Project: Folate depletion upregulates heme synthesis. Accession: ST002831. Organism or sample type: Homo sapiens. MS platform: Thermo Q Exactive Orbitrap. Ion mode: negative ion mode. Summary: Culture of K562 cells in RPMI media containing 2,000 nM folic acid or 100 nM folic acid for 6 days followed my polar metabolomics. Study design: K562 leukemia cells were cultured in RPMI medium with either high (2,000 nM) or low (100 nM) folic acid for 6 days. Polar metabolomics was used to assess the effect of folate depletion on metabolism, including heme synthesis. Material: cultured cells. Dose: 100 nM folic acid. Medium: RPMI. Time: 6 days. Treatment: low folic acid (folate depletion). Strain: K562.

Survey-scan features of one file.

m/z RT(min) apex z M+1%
220.887 19.69 4.0e6 1 2
276.853 19.73 1.6e6 1 3
358.799 19.73 1.2e6 1 4
116.959 19.80 1.8e7 1 1
236.861 19.80 1.3e7 1 2
198.905 19.80 4.3e6 - -
160.949 19.80 4.3e6 1 2
154.915 19.80 4.2e6 1 1
292.827 19.80 3.5e6 - -
374.773 19.80 2.3e6 1 3
336.817 19.80 1.3e6 - -
430.740 19.80 8.7e5 1 3
294.825 19.82 9.6e5 1 3
72.970 19.87 4.4e6 - -
94.981 20.53 1.4e6 - -
